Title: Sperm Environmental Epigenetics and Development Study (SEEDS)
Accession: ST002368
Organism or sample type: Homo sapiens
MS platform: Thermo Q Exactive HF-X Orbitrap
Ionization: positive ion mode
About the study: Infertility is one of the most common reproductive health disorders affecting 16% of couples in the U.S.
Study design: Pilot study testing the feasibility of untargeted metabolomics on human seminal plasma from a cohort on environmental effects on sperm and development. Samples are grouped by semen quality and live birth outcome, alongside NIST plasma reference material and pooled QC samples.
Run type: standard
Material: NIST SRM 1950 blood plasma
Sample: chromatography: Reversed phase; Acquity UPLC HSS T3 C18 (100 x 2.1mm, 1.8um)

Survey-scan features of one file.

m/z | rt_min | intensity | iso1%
227.1257 | 15.54 | 4.6e5 | -
313.1621 | 15.54 | 4.3e5 | -
364.9627 | 15.54 | 3.8e5 | -
91.0543 | 15.56 | 6.2e6 | -
241.1273 | 15.56 | 4.9e6 | -
460.3271 | 15.56 | 4.5e6 | -
371.2581 | 15.56 | 3.3e6 | -
473.2900 | 15.56 | 3.2e6 | -
484.3272 | 15.56 | 2.2e6 | -
287.2369 | 15.56 | 1.9e6 | -
305.2457 | 15.56 | 1.5e6 | -
758.8665 | 15.56 | 1.2e6 | -
94.0414 | 15.56 | 1.0e6 | -
335.1669 | 15.56 | 1.0e6 | -
253.6289 | 15.56 | 9.0e5 | -
337.1672 | 15.56 | 8.1e5 | -
377.1774 | 15.56 | 7.5e5 | -
106.0864 | 15.56 | 5.7e5 | -
281.0482 | 15.56 | 5.4e5 | -
193.0385 | 15.56 | 4.7e5 | -
94.0652 | 15.56 | 4.6e5 | -
221.0118 | 15.56 | 3.6e5 | -
109.0762 | 15.56 | 3.2e5 | -
157.0837 | 15.59 | 6.4e6 | 7
133.0347 | 15.59 | 5.4e6 | -
154.9558 | 15.59 | 3.4e6 | -
107.0493 | 15.59 | 3.2e6 | -
173.0786 | 15.59 | 3.1e6 | -
156.9562 | 15.59 | 2.6e6 | -
172.9790 | 15.59 | 1.0e6 | -
171.0629 | 15.59 | 4.8e5 | -
176.9847 | 15.59 | 4.7e5 | -
227.0061 | 15.59 | 2.9e5 | -
321.2399 | 15.61 | 8.1e6 | -
140.0764 | 15.61 | 4.2e6 | -
96.0421 | 15.61 | 2.1e6 | -
135.1210 | 15.61 | 1.7e6 | -
188.9824 | 15.61 | 1.3e6 | -
281.2465 | 15.61 | 8.1e5 | -
90.9767 | 15.61 | 6.4e5 | -
221.1538 | 15.61 | 6.3e5 | -
148.0970 | 15.61 | 4.3e5 | -
201.1098 | 15.61 | 4.2e5 | -
170.0965 | 15.61 | 2.7e5 | -
375.2505 | 15.64 | 8.4e6 | -
431.2794 | 15.64 | 6.7e6 | 27
467.3006 | 15.64 | 5.0e6 | -
353.2685 | 15.64 | 3.1e6 | -
413.2680 | 15.64 | 2.8e6 | -
305.1570 | 15.64 | 1.8e6 | -
474.2932 | 15.64 | 1.0e6 | -
425.1095 | 15.64 | 9.9e5 | -
505.3154 | 15.64 | 9.1e5 | -
509.7804 | 15.64 | 8.1e5 | -
283.6601 | 15.66 | 3.3e6 | -
368.4251 | 15.66 | 5.8e5 | -
292.6464 | 15.68 | 9.0e6 | -
459.2485 | 15.68 | 5.2e6 | -
276.6332 | 15.68 | 5.0e6 | -
291.6462 | 15.68 | 4.3e6 | -
293.6438 | 15.68 | 3.6e6 | -
276.6523 | 15.68 | 3.1e6 | -
275.1346 | 15.68 | 2.7e6 | -
314.0296 | 15.68 | 2.0e6 | -
591.2631 | 15.68 | 1.1e6 | -
544.3381 | 15.70 | 1.0e7 | 29
297.2400 | 15.70 | 3.4e6 | -
280.6549 | 15.70 | 2.6e6 | -
313.2737 | 15.70 | 2.6e6 | -
124.0825 | 15.70 | 2.6e6 | -
289.6411 | 15.70 | 2.1e6 | -
761.3647 | 15.70 | 5.9e5 | -
97.0285 | 15.72 | 5.5e6 | -
301.1421 | 15.72 | 4.4e6 | -
311.2575 | 15.72 | 2.8e6 | -
111.0442 | 15.72 | 7.6e5 | -
99.0432 | 15.72 | 3.4e5 | -
758.3676 | 15.75 | 6.7e5 | -
87.0815 | 15.75 | 4.1e5 | -
103.9782 | 15.75 | 3.7e5 | -
90.0551 | 15.75 | 3.0e5 | -
859.5764 | 15.77 | 4.1e6 | -
407.2772 | 15.77 | 2.9e6 | -
515.2986 | 15.77 | 2.8e6 | 27
521.2260 | 15.77 | 2.7e6 | -
519.2251 | 15.77 | 1.0e6 | -
523.2215 | 15.77 | 1.0e6 | -
429.2612 | 15.77 | 9.1e5 | -
172.9789 | 15.77 | 7.3e5 | -
109.0286 | 15.77 | 6.7e5 | -
367.2826 | 15.77 | 6.3e5 | -
313.1431 | 15.77 | 5.7e5 | -
383.2790 | 15.80 | 9.2e6 | 27
436.3270 | 15.80 | 5.0e6 | -
107.0492 | 15.80 | 2.8e6 | -
239.2369 | 15.80 | 2.6e6 | 16
271.2631 | 15.80 | 2.0e6 | -
127.0391 | 15.80 | 1.6e6 | -
487.3395 | 15.80 | 1.5e6 | -
85.0285 | 15.80 | 1.2e6 | -
503.2530 | 15.80 | 1.2e6 | -
145.0497 | 15.80 | 6.0e5 | -
333.2399 | 15.80 | 5.4e5 | -
186.9820 | 15.80 | 5.3e5 | -
161.0242 | 15.80 | 4.4e5 | -
475.4150 | 15.80 | 4.3e5 | -
756.8696 | 15.80 | 4.2e5 | -
176.9746 | 15.80 | 3.9e5 | -
120.9947 | 15.80 | 3.7e5 | -
154.0840 | 15.80 | 3.7e5 | -
183.0271 | 15.80 | 3.1e5 | -
85.0648 | 15.80 | 3.0e5 | -
433.2945 | 15.82 | 2.1e6 | -
165.0888 | 15.82 | 3.6e5 | -
193.1313 | 15.82 | 3.3e5 | -
130.5866 | 15.84 | 9.8e6 | -
290.6385 | 15.84 | 9.3e6 | 26
130.5882 | 15.84 | 5.8e6 | -
288.1424 | 15.84 | 5.4e6 | -
184.0734 | 15.84 | 4.6e6 | -
288.1370 | 15.84 | 4.6e6 | -
290.1429 | 15.84 | 4.2e6 | -
355.2839 | 15.84 | 4.0e6 | -
290.1398 | 15.84 | 4.0e6 | -
504.3448 | 15.84 | 3.8e6 | -
485.2639 | 15.84 | 3.2e6 | -
130.8375 | 15.84 | 2.6e6 | -
240.0995 | 15.84 | 2.0e6 | -
272.6659 | 15.84 | 1.7e6 | 36
291.6375 | 15.84 | 1.6e6 | -
617.2785 | 15.84 | 1.4e6 | -
566.3197 | 15.84 | 1.3e6 | -
130.0338 | 15.84 | 3.0e5 | -
128.9639 | 15.84 | 2.8e5 | -
377.2661 | 15.87 | 1.1e7 | -
339.2505 | 15.87 | 7.0e6 | -
502.2905 | 15.87 | 4.8e6 | -
475.3053 | 15.87 | 1.6e6 | -
299.2580 | 15.87 | 1.3e6 | -
166.9821 | 15.87 | 6.2e5 | -
451.3055 | 15.89 | 5.9e6 | 30
135.0329 | 15.89 | 5.0e5 | -
149.0599 | 15.89 | 4.0e5 | -
160.9533 | 15.89 | 3.8e5 | -
131.9798 | 15.89 | 3.4e5 | -
321.2400 | 15.91 | 1.4e6 | -
152.0082 | 15.91 | 5.0e5 | -
507.3661 | 15.94 | 3.4e6 | -
361.2736 | 15.96 | 1.0e7 | -
269.2263 | 15.96 | 8.1e6 | -
311.2368 | 15.96 | 2.7e6 | -
105.0700 | 15.96 | 2.5e6 | -
189.1639 | 15.96 | 2.0e6 | -
135.1170 | 15.96 | 1.7e6 | -
151.1119 | 15.96 | 8.5e5 | -
532.3379 | 15.98 | 6.3e6 | 29
95.0856 | 15.98 | 4.8e6 | -
91.0543 | 15.98 | 4.7e6 | -
109.1013 | 15.98 | 3.6e6 | -
161.1326 | 15.98 | 2.5e6 | -
81.0700 | 15.98 | 2.5e6 | -
265.2525 | 15.98 | 2.3e6 | -
121.1013 | 15.98 | 2.2e6 | -
175.1483 | 15.98 | 2.2e6 | -
123.1169 | 15.98 | 2.2e6 | -
163.1482 | 15.98 | 1.9e6 | -
149.1326 | 15.98 | 1.8e6 | -
94.0414 | 15.98 | 1.7e6 | -
133.1013 | 15.98 | 1.7e6 | -
119.0857 | 15.98 | 1.6e6 | -
93.0700 | 15.98 | 1.4e6 | -
107.0856 | 15.98 | 1.2e6 | -
109.0649 | 15.98 | 9.5e5 | -
393.2998 | 15.98 | 9.1e5 | -
247.2421 | 15.98 | 6.2e5 | -
111.0805 | 15.98 | 5.8e5 | -
143.1068 | 15.98 | 4.9e5 | -
193.0119 | 15.98 | 4.8e5 | -
409.2948 | 16.00 | 7.9e6 | 26
391.2843 | 16.00 | 3.7e6 | -
462.3427 | 16.00 | 1.4e6 | -
441.3205 | 16.00 | 7.3e5 | -
309.2761 | 16.00 | 7.0e5 | -
176.1282 | 16.00 | 4.4e5 | -
191.9826 | 16.00 | 3.7e5 | -
333.1510 | 16.02 | 8.8e6 | -
505.3466 | 16.02 | 3.8e6 | -
415.2819 | 16.02 | 2.8e6 | -
399.3083 | 16.02 | 4.2e5 | -
139.0698 | 16.02 | 3.9e5 | -
365.2662 | 16.04 | 4.9e6 | -
378.3342 | 16.04 | 3.2e6 | -
461.3239 | 16.04 | 1.7e6 | -
477.3212 | 16.04 | 9.0e5 | -
533.3817 | 16.04 | 8.6e5 | -
297.2787 | 16.07 | 3.1e6 | -
311.2555 | 16.07 | 3.0e6 | -
489.3553 | 16.07 | 2.9e6 | 28
517.3140 | 16.07 | 2.7e6 | -
455.2981 | 16.07 | 2.4e6 | -
553.4597 | 16.07 | 2.2e6 | 45
305.2452 | 16.07 | 1.5e6 | -
323.2565 | 16.07 | 6.5e5 | -
350.9876 | 16.07 | 6.1e5 | -
459.3087 | 16.07 | 4.7e5 | -
195.0629 | 16.07 | 4.4e5 | -
251.0424 | 16.07 | 3.7e5 | -
179.0680 | 16.07 | 3.7e5 | -
403.2819 | 16.09 | 8.4e6 | -
335.2555 | 16.09 | 5.2e6 | -
457.2563 | 16.09 | 5.6e5 | -
160.9489 | 16.09 | 3.6e5 | -
184.0735 | 16.12 | 7.5e6 | 10
453.3201 | 16.12 | 9.2e5 | -
405.3000 | 16.14 | 7.1e6 | -
417.2979 | 16.14 | 8.8e5 | -
255.1566 | 16.14 | 3.9e5 | -
530.3584 | 16.17 | 5.1e6 | 22
494.3608 | 16.17 | 4.9e6 | -
316.2845 | 16.17 | 4.9e5 | -
90.0550 | 16.17 | 4.5e5 | -
756.8692 | 16.17 | 3.9e5 | -
433.2094 | 16.18 | 1.1e7 | -
81.0699 | 16.18 | 7.7e6 | -
123.1169 | 16.18 | 7.4e6 | -
289.2525 | 16.18 | 7.2e6 | -
137.1326 | 16.18 | 3.5e6 | -
493.3139 | 16.18 | 3.2e6 | 40
496.3402 | 16.18 | 3.0e6 | -
536.3715 | 16.18 | 2.4e6 | -
369.3520 | 16.18 | 2.4e6 | -
491.3730 | 16.18 | 2.0e6 | -
83.0856 | 16.18 | 1.9e6 | -
94.0414 | 16.18 | 1.7e6 | -
281.2477 | 16.18 | 1.6e6 | -
119.0857 | 16.18 | 1.6e6 | -
475.3397 | 16.18 | 1.3e6 | -
387.2040 | 16.18 | 1.1e6 | -
425.2146 | 16.18 | 5.1e5 | -
339.2894 | 16.21 | 7.8e6 | -
398.3269 | 16.21 | 1.3e6 | -
451.3032 | 16.23 | 5.3e6 | -
184.0734 | 16.25 | 4.9e6 | 14
305.1572 | 16.25 | 1.4e6 | -
136.0217 | 16.28 | 4.2e5 | -
97.0285 | 16.30 | 3.3e6 | -
535.3973 | 16.32 | 1.0e7 | 34
374.3264 | 16.32 | 6.8e6 | -
94.8187 | 16.32 | 6.0e6 | -
413.2195 | 16.32 | 4.6e6 | -
463.3394 | 16.32 | 4.5e6 | -
411.2193 | 16.32 | 4.1e6 | -
94.8197 | 16.32 | 3.7e6 | -
135.1169 | 16.32 | 3.7e6 | -
91.0543 | 16.32 | 3.6e6 | -
121.1013 | 16.32 | 3.2e6 | -
414.2169 | 16.32 | 2.6e6 | -
235.1693 | 16.32 | 2.5e6 | -
94.0414 | 16.32 | 2.3e6 | -
283.2631 | 16.32 | 2.1e6 | -
107.0856 | 16.32 | 1.8e6 | -
149.1326 | 16.32 | 1.7e6 | -
93.0700 | 16.32 | 1.7e6 | -
163.1482 | 16.32 | 1.6e6 | -
105.0700 | 16.32 | 1.2e6 | -
74.0682 | 16.32 | 9.1e5 | -
143.1068 | 16.32 | 8.7e5 | -
167.1065 | 16.32 | 8.6e5 | -
125.0962 | 16.32 | 8.3e5 | -
119.0857 | 16.32 | 8.2e5 | -
419.3136 | 16.32 | 6.8e5 | -
179.1049 | 16.32 | 5.0e5 | -
168.0080 | 16.32 | 4.4e5 | -
152.0076 | 16.32 | 4.0e5 | -
303.2293 | 16.35 | 8.8e6 | -
325.2113 | 16.35 | 6.6e6 | -
411.3104 | 16.35 | 6.0e6 | 24
263.2369 | 16.35 | 4.2e6 | -
464.3584 | 16.35 | 3.4e6 | -
156.0997 | 16.35 | 2.3e6 | -
267.2681 | 16.35 | 2.1e6 | -
299.2944 | 16.35 | 1.9e6 | -
443.3133 | 16.35 | 1.5e6 | -
559.3974 | 16.35 | 1.4e6 | -
85.0285 | 16.35 | 6.1e5 | -
550.3873 | 16.37 | 1.1e7 | -
347.2668 | 16.37 | 9.2e6 | -
76.0475 | 16.39 | 5.1e5 | -
138.1279 | 16.39 | 3.0e5 | -
550.6291 | 16.41 | 6.9e6 | 44
467.3135 | 16.44 | 1.2e6 | -
477.3554 | 16.44 | 6.2e5 | -
164.9887 | 16.44 | 3.5e5 | -
463.3396 | 16.47 | 1.5e6 | -
87.0812 | 16.47 | 1.3e6 | -
117.9822 | 16.47 | 4.8e5 | -
241.1409 | 16.47 | 3.8e5 | -
109.0762 | 16.47 | 3.8e5 | -
106.9638 | 16.47 | 3.4e5 | -
174.0819 | 16.47 | 3.3e5 | -
123.9783 | 16.47 | 3.1e5 | -
263.2368 | 16.49 | 9.5e6 | -
495.3295 | 16.49 | 1.4e6 | -
166.9815 | 16.49 | 6.6e5 | -
220.0141 | 16.49 | 5.3e5 | -
160.9532 | 16.49 | 4.2e5 | -
356.2066 | 16.49 | 4.2e5 | -
147.1170 | 16.49 | 3.6e5 | -
563.4289 | 16.51 | 8.2e6 | 32
538.3872 | 16.51 | 2.5e6 | -
445.3291 | 16.51 | 2.1e6 | 25
433.3292 | 16.51 | 5.2e5 | -
323.2558 | 16.51 | 5.2e5 | -
161.0242 | 16.51 | 4.5e5 | -
112.1121 | 16.51 | 4.1e5 | -
215.0890 | 16.51 | 4.0e5 | -
223.1693 | 16.54 | 1.0e7 | -
521.4206 | 16.54 | 5.2e6 | -
80.9479 | 16.54 | 4.4e6 | -
154.9558 | 16.54 | 3.6e6 | -
447.3464 | 16.54 | 3.4e6 | 27
503.4098 | 16.54 | 1.5e6 | -
82.9449 | 16.54 | 1.4e6 | -
186.9820 | 16.54 | 6.8e5 | -
167.1064 | 16.54 | 5.1e5 | -
83.0216 | 16.54 | 4.8e5 | -
156.0997 | 16.56 | 3.7e6 | -
489.3553 | 16.56 | 3.4e6 | 30
393.2976 | 16.56 | 1.7e6 | -
463.3766 | 16.56 | 1.4e6 | -
155.0680 | 16.56 | 5.4e5 | -
191.9773 | 16.56 | 4.5e5 | -
211.1305 | 16.56 | 4.3e5 | -
213.1461 | 16.56 | 3.6e5 | -
97.0040 | 16.56 | 3.1e5 | -
95.3225 | 16.58 | 5.1e6 | -
541.3871 | 16.58 | 4.1e6 | 29
519.4045 | 16.58 | 9.1e5 | -
128.9639 | 16.58 | 4.5e5 | -
223.1304 | 16.58 | 4.3e5 | -
142.1228 | 16.58 | 4.0e5 | -
379.2820 | 16.61 | 5.0e6 | -
589.4444 | 16.61 | 7.2e5 | -
122.9851 | 16.63 | 2.9e6 | -
337.2711 | 16.63 | 1.8e6 | -
340.1808 | 16.66 | 1.1e7 | -
153.1275 | 16.66 | 4.9e6 | -
171.1380 | 16.66 | 4.6e6 | -
536.4080 | 16.66 | 4.3e6 | -
515.3712 | 16.66 | 2.0e6 | -
135.1170 | 16.66 | 1.8e6 | -
459.3446 | 16.66 | 1.0e6 | -
350.9875 | 16.66 | 8.6e5 | -
613.4444 | 16.66 | 7.6e5 | -
357.0102 | 16.66 | 5.8e5 | -
554.4630 | 16.66 | 5.1e5 | -
267.0326 | 16.66 | 4.4e5 | -
88.0394 | 16.66 | 4.1e5 | -
109.1013 | 16.68 | 1.0e7 | -
249.2576 | 16.68 | 8.4e6 | -
369.3515 | 16.68 | 6.0e6 | 18
81.0699 | 16.68 | 4.9e6 | -
469.3890 | 16.68 | 4.6e6 | 25
123.1169 | 16.68 | 4.3e6 | -
95.5734 | 16.68 | 4.0e6 | -
156.0997 | 16.68 | 3.8e6 | -
615.4599 | 16.68 | 3.3e6 | 48
575.4674 | 16.68 | 3.0e6 | -
137.1326 | 16.68 | 1.9e6 | -
281.2475 | 16.68 | 1.7e6 | -
409.2925 | 16.68 | 1.7e6 | -
593.4779 | 16.68 | 1.6e6 | -
433.3676 | 16.68 | 1.5e6 | -
435.3448 | 16.68 | 1.4e6 | -
415.3570 | 16.68 | 1.1e6 | -
83.0856 | 16.68 | 1.0e6 | -
431.3518 | 16.68 | 9.4e5 | -
316.2846 | 16.68 | 6.9e5 | -
127.0755 | 16.68 | 4.2e5 | -
461.2408 | 16.70 | 9.9e6 | -
462.2377 | 16.70 | 5.6e6 | -
279.2318 | 16.70 | 3.9e6 | -
397.2716 | 16.70 | 3.8e6 | -
401.2660 | 16.70 | 3.8e6 | -
365.3238 | 16.70 | 3.5e6 | -
435.3060 | 16.70 | 2.9e6 | -
439.2563 | 16.70 | 1.4e6 | -
166.9806 | 16.72 | 9.0e5 | -
471.3447 | 16.75 | 3.8e6 | 39
591.4604 | 16.75 | 1.0e6 | -
125.0575 | 16.75 | 5.1e5 | -
517.3868 | 16.78 | 2.2e6 | 30
157.0253 | 16.78 | 7.1e5 | -
176.9842 | 16.78 | 5.9e5 | -
220.0141 | 16.78 | 5.0e5 | -
217.0158 | 16.78 | 4.5e5 | -
473.3604 | 16.80 | 2.7e6 | 30
497.3451 | 16.83 | 2.2e6 | -
449.3603 | 16.85 | 4.1e6 | -
167.9881 | 16.85 | 3.6e6 | -
